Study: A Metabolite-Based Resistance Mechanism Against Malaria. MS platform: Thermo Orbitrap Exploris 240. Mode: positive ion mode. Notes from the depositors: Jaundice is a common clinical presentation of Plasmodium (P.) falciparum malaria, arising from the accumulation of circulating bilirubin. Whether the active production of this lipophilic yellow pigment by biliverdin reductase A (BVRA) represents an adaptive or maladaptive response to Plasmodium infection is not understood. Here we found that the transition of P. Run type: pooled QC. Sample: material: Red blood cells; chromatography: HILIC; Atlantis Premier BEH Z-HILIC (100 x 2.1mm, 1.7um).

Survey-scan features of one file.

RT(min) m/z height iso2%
16.74 846.4417 1.8e5 -
16.74 889.4072 1.7e5 -
16.74 724.3814 1.5e5 -
16.74 339.9662 1.5e5 -
16.74 291.9760 1.5e5 -
16.74 803.0490 1.4e5 -
16.76 800.4192 4.8e5 -
16.76 842.2771 4.7e5 -
16.76 758.5004 4.4e5 -
16.76 894.7026 4.0e5 -
16.76 841.8328 3.9e5 -
16.76 893.5867 3.7e5 -
16.76 844.8312 3.7e5 -
16.76 889.5849 2.8e5 -
16.76 888.9968 2.6e5 -
16.76 843.1090 2.5e5 -
16.76 799.6846 2.4e5 -
16.76 895.9365 2.4e5 -
16.76 851.5511 2.4e5 -
16.76 804.3651 2.3e5 -
16.76 845.7177 2.3e5 -
16.76 846.2181 2.2e5 -
16.76 887.8804 1.4e5 -
16.77 798.4725 5.8e5 -
16.77 758.4497 5.1e5 -
16.77 844.1086 3.2e5 -
16.77 794.8944 2.9e5 -
16.77 799.8409 2.9e5 -
16.77 798.6837 2.8e5 -
16.77 723.2398 2.8e5 -
16.77 796.0521 2.3e5 -
16.77 887.1739 2.0e5 -
16.77 838.4989 1.9e5 -
16.77 888.8212 1.9e5 -
16.77 803.1533 1.8e5 -
16.77 758.1500 1.6e5 -
16.77 886.3508 1.6e5 -
16.77 794.3148 1.4e5 -
16.79 758.3487 5.9e5 -
16.79 721.1914 5.6e5 -
16.79 893.2331 5.5e5 -
16.79 844.7737 4.5e5 -
16.79 891.2943 3.4e5 -
16.79 760.4492 2.8e5 -
16.79 794.7356 2.7e5 -
16.79 840.1092 2.4e5 -
16.79 760.6489 2.3e5 -
16.79 802.7344 2.0e5 -
16.79 895.0556 1.9e5 -
16.79 893.7609 1.9e5 -
16.79 795.9983 1.8e5 -
16.79 889.2333 1.8e5 -
16.79 848.5502 1.7e5 -
16.79 802.6264 1.4e5 -
16.79 805.8397 1.4e5 -
16.80 842.1655 4.1e5 -
16.80 891.4100 2.4e5 -
16.80 891.5866 2.2e5 -
16.80 795.0494 2.1e5 -
16.80 756.3993 2.0e5 -
16.80 188.1277 1.5e5 -
16.80 838.6071 1.5e5 -
16.80 803.8378 1.4e5 -
16.80 886.4655 1.2e5 -
16.82 758.2996 5.1e5 -
16.82 891.2347 3.6e5 -
16.82 794.7871 3.5e5 -
16.82 800.3675 3.5e5 -
16.82 721.1443 2.7e5 -
16.82 797.6316 2.5e5 -
16.82 844.9969 2.5e5 -
16.82 723.4301 2.0e5 -
16.82 898.8188 1.7e5 -
16.82 839.9977 1.5e5 -
16.82 714.6414 1.5e5 -
16.82 896.5818 1.3e5 -
16.83 798.3679 5.8e5 -
16.83 797.9471 3.6e5 -
16.83 838.7765 3.3e5 -
16.83 756.5488 2.8e5 -
16.83 721.0964 2.4e5 -
16.83 850.2795 2.1e5 -
16.83 840.8871 1.9e5 -
16.83 794.1563 1.9e5 -
16.83 895.4643 1.4e5 -
16.85 800.2609 3.2e5 -
16.85 894.1130 2.8e5 -
16.85 891.7040 2.5e5 -
16.85 794.0499 2.4e5 -
16.85 888.4077 2.4e5 -
16.85 843.2756 2.3e5 -
16.85 802.2065 2.1e5 -
16.85 882.5197 2.0e5 -
16.85 779.7910 1.9e5 -
16.85 756.4999 1.8e5 -
16.85 803.3659 1.5e5 -
16.85 760.0487 1.3e5 -
16.86 849.3833 2.2e5 -
16.86 845.6618 2.1e5 -
16.86 779.3357 1.3e5 -
16.88 757.6017 4.4e5 -
16.88 887.2315 2.3e5 -
16.88 885.5769 2.3e5 -
16.88 890.0573 1.6e5 -
16.90 839.1643 2.5e5 -
16.90 837.2764 2.4e5 -
16.90 797.8420 2.4e5 -
16.90 797.6840 2.1e5 -
16.90 846.8866 1.7e5 -
16.90 793.2619 1.1e5 -
16.90 886.6473 1.1e5 -
16.91 721.3829 4.5e5 -
16.91 891.6456 2.2e5 -
16.91 796.6841 1.8e5 -
16.91 840.0511 1.6e5 -
16.91 793.1547 1.5e5 -
16.93 757.5519 5.7e5 -
16.93 794.6828 2.4e5 -
16.93 885.5214 1.5e5 -
16.93 795.1030 1.1e5 -
16.94 723.1918 3.6e5 -
16.94 889.9393 3.4e5 -
16.94 847.1067 1.9e5 -
16.94 802.5239 1.8e5 -
16.94 802.4707 1.6e5 -
16.94 848.2169 1.5e5 -
16.94 839.3325 1.3e5 -
16.94 93.4636 1.2e5 -
16.96 799.0520 3.6e5 -
16.96 799.9969 2.8e5 -
16.96 887.2896 1.9e5 -
16.96 839.9423 1.5e5 -
16.96 800.7341 1.5e5 -
16.96 88.5621 1.3e5 -
16.97 723.3354 2.6e5 -
16.97 894.3486 2.4e5 -
16.97 893.5287 2.3e5 -
16.97 798.8932 1.6e5 -
16.97 887.5843 1.5e5 -
16.97 759.9485 1.4e5 -
16.97 803.4180 1.3e5 -
16.97 888.8215 1.3e5 -
16.97 849.1047 1.2e5 -
16.97 889.3498 1.0e5 -
16.99 844.3286 3.3e5 -
16.99 894.0539 3.1e5 -
16.99 894.2898 2.6e5 -
16.99 844.1629 2.1e5 -
16.99 759.7013 2.1e5 -
16.99 798.9469 1.9e5 -
16.99 184.0729 1.5e5 -
16.99 892.8218 1.4e5 -
16.99 88.5796 1.2e5 -
17.00 842.0540 3.7e5 -
17.00 723.2875 3.4e5 -
17.00 759.1498 2.6e5 -
17.00 723.3826 2.6e5 -
17.00 797.6316 2.1e5 -
17.00 843.1645 2.1e5 -
17.00 805.4769 1.8e5 -
17.00 779.8819 1.8e5 -
17.00 759.1008 1.6e5 -
17.00 801.5238 1.3e5 -
17.00 796.6315 1.2e5 -
17.00 801.4181 1.1e5 -
17.00 887.9371 9.7e4 -
17.02 799.5795 4.3e5 -
17.02 846.7722 2.4e5 -
17.02 892.9392 2.4e5 -
17.02 756.5001 2.4e5 -
17.02 794.6304 2.3e5 -
17.02 892.9981 2.2e5 -
17.02 793.9442 2.0e5 -
17.02 755.1995 1.9e5 -
17.02 891.6463 1.8e5 -
17.02 805.4233 1.7e5 -
17.02 839.4420 1.6e5 -
17.02 847.7161 1.2e5 -
17.03 838.9428 3.8e5 -
17.03 721.4783 2.9e5 -
17.03 797.7370 2.5e5 -
17.03 888.9372 2.4e5 -
17.03 756.2487 2.1e5 -
17.03 839.6653 2.0e5 -
17.03 893.6442 1.9e5 -
17.03 779.3345 1.8e5 -
17.03 755.1491 1.7e5 -
17.03 895.5828 1.2e5 -
17.03 86.0962 9.6e4 -
17.05 759.3512 5.9e5 -
17.05 796.4733 3.7e5 -
17.05 844.4958 3.0e5 -
17.05 844.0545 2.9e5 -
17.05 800.1550 2.7e5 -
17.05 838.7208 2.5e5 -
17.05 797.7894 2.4e5 -
17.05 723.4786 2.3e5 -
17.05 795.6306 2.2e5 -
17.05 888.0567 2.1e5 -
17.05 758.2011 2.1e5 -
17.05 850.3924 2.0e5 -
17.05 894.4071 2.0e5 -
17.05 850.1683 1.9e5 -
17.05 800.8937 1.6e5 -
17.05 888.8799 1.6e5 -
17.05 837.1637 1.2e5 -
17.05 805.7940 1.1e5 -
17.06 843.3877 4.4e5 -
17.06 799.9446 2.8e5 -
17.06 887.9964 2.3e5 -
17.06 795.1568 1.9e5 -
17.06 892.5274 1.7e5 -
17.06 835.9644 1.2e5 -
17.06 793.3145 9.7e4 -
17.08 840.3878 4.3e5 -
17.08 896.2897 2.8e5 -
17.08 841.8886 2.6e5 -
17.08 850.4479 2.3e5 -
17.08 798.6840 2.3e5 -
17.08 758.6504 2.1e5 -
17.08 838.3303 1.9e5 -
17.08 799.7358 1.8e5 -
17.08 896.4658 1.5e5 -
17.08 896.3442 1.5e5 -
17.08 897.1088 1.2e5 -
17.08 144.9565 1.2e5 -
17.09 721.1920 4.9e5 -
17.09 838.2745 2.5e5 -
17.09 882.5765 2.3e5 -
17.09 794.8942 2.1e5 -
17.09 846.7191 1.6e5 -
17.09 890.1749 1.5e5 -
17.09 93.4698 1.5e5 -
17.09 839.4980 1.5e5 -
17.09 714.7251 1.4e5 -
17.09 760.0480 1.3e5 -
17.09 845.1089 1.2e5 -
17.09 804.7335 1.0e5 -
17.09 759.0509 9.6e4 -
17.11 844.5519 3.3e5 -
17.11 721.1439 3.2e5 -
17.11 839.6098 3.0e5 -
17.11 890.1175 2.2e5 -
17.11 756.3996 2.1e5 -
17.11 800.4720 2.0e5 -
17.11 836.2763 1.9e5 -
17.11 846.9408 1.9e5 -
17.11 887.2903 1.9e5 -
17.11 795.4728 1.7e5 -
17.11 849.4387 1.7e5 -
17.11 802.6279 1.5e5 -
17.11 895.7014 1.5e5 -
17.11 895.8182 1.4e5 -
17.11 765.4542 1.3e5 -
17.11 88.5679 1.2e5 -
17.11 896.3697 1.1e5 -
17.11 887.7628 1.0e5 -
17.13 838.0524 3.1e5 -
17.13 850.3359 3.0e5 -
17.13 723.1442 2.8e5 -
17.13 892.8801 2.5e5 -
17.13 857.7687 2.4e5 -
17.13 837.9975 2.1e5 -
17.13 723.5260 2.0e5 -
17.13 805.5257 1.7e5 -
17.13 846.9949 1.6e5 -
17.13 887.9371 1.4e5 -
17.13 847.1625 1.3e5 -
17.13 793.1043 1.2e5 -
17.14 893.7020 2.5e5 -
17.14 802.2600 2.4e5 -
17.14 795.4203 2.3e5 -
17.14 796.5791 1.7e5 -
17.14 888.8215 1.6e5 -
17.14 845.7738 1.4e5 -
17.14 890.2913 1.4e5 -
17.14 837.4434 1.4e5 -
17.14 225.1263 1.3e5 -
17.14 93.4945 1.2e5 -
17.16 796.2628 5.2e5 -
17.16 893.9362 3.2e5 -
17.16 838.2187 2.3e5 -
17.16 894.2305 2.1e5 -
17.16 845.2202 2.1e5 -
17.16 844.1636 1.8e5 -
17.16 805.7396 1.8e5 -
17.16 759.7514 1.7e5 -
17.16 93.4821 1.7e5 -
17.16 714.8088 1.4e5 -
17.17 890.0579 2.8e5 -
17.17 837.9410 2.5e5 -
17.17 758.6011 2.5e5 -
17.17 844.1099 2.4e5 -
17.17 799.8917 2.3e5 -
17.17 837.3308 2.1e5 -
17.17 887.4087 2.0e5 -
17.17 888.9980 1.8e5 -
17.17 758.4006 1.8e5 -
17.17 93.4759 1.7e5 -
17.17 88.5562 1.2e5 -
17.17 892.5870 9.2e4 -
17.19 840.2215 3.4e5 -
17.19 757.6520 2.6e5 -
17.19 894.1708 2.4e5 -
17.19 887.8790 2.4e5 -
17.19 840.8320 2.0e5 -
17.19 757.7524 1.9e5 -
17.19 793.8933 1.9e5 -
17.19 756.6499 1.7e5 -
17.19 802.9431 1.4e5 -
17.19 839.6650 1.3e5 -
17.19 846.3255 1.3e5 -
17.20 846.8861 3.2e5 -
17.20 888.0563 2.6e5 -
17.20 882.4640 2.5e5 -
17.20 794.2080 2.2e5 -
17.20 896.7005 1.7e5 -
17.20 847.2176 1.6e5 -
17.20 887.4663 1.4e5 -
17.20 837.6658 1.2e5 -
17.20 755.0498 1.1e5 -
17.20 838.5544 1.0e5 -
17.22 844.4406 3.2e5 -
17.22 723.4308 2.3e5 -
17.22 838.1640 2.0e5 -
17.22 896.8207 1.9e5 -
17.22 885.4073 1.9e5 -
17.22 758.0003 1.8e5 -
17.22 756.9500 1.6e5 -
17.22 894.6421 1.5e5 -
17.22 893.7607 1.4e5 -
17.22 896.4062 1.4e5 -
17.22 802.1015 1.1e5 -
17.22 794.4733 8.9e4 -
17.22 98.9744 8.8e4 -
17.23 839.7215 3.4e5 -
17.23 796.4211 3.2e5 -
17.23 797.8941 3.1e5 -
17.23 894.5243 2.9e5 -
17.23 842.2205 2.8e5 -
17.23 839.1110 2.6e5 -
17.23 885.6319 2.4e5 -
17.23 846.8297 2.3e5 -
17.23 891.4691 2.1e5 -
17.23 850.5023 2.0e5 -
17.23 800.5771 1.6e5 -
17.23 758.1488 1.6e5 -
17.23 93.4883 1.6e5 -
17.23 845.6071 1.5e5 -
17.23 886.5275 1.1e5 -
17.23 857.0673 1.1e5 -
17.23 889.1166 1.1e5 -
17.25 797.4749 5.7e5 -
17.25 759.3012 5.4e5 -
17.25 840.9440 4.4e5 -
17.25 892.9981 4.3e5 -
17.25 759.6518 4.2e5 -
17.25 795.5781 2.9e5 -
17.25 848.0538 2.2e5 -
17.25 723.1919 1.7e5 -
17.25 714.6419 1.4e5 -
17.25 892.8212 1.4e5 -
17.25 801.1546 1.4e5 -
17.25 888.8799 1.3e5 -
17.25 194.9747 9.1e4 -
17.26 800.2077 2.9e5 -
17.26 799.9963 2.4e5 -
17.26 797.7368 2.3e5 -
17.26 888.3509 2.1e5 -
17.26 850.2806 2.0e5 -
17.26 723.4781 1.8e5 -
17.26 794.5780 1.5e5 -
17.26 192.9759 1.4e5 -
17.26 897.0513 1.1e5 -
17.26 210.1096 1.0e5 -
17.26 898.2875 1.0e5 -
17.28 842.8328 3.4e5 -
17.28 840.7767 2.5e5 -
17.28 891.4101 2.5e5 -
17.28 896.5823 2.5e5 -
17.28 798.9986 2.4e5 -
17.28 840.8885 2.1e5 -
17.28 794.9459 2.0e5 -
17.28 847.0508 1.9e5 -
17.28 838.4431 1.7e5 -
17.28 838.6102 1.4e5 -
17.28 758.5997 1.3e5 -
17.28 850.0544 1.2e5 -
17.29 838.9981 3.0e5 -
17.29 893.9949 2.9e5 -
17.29 779.6087 2.7e5 -
17.29 795.5251 2.4e5 -
17.29 779.3348 2.1e5 -
17.29 794.9997 2.1e5 -
17.29 798.6840 2.0e5 -
17.29 882.4089 1.8e5 -
17.29 756.4990 1.6e5 -
17.29 845.8850 1.6e5 -
17.29 850.6646 1.6e5 -
17.29 805.6878 1.6e5 -
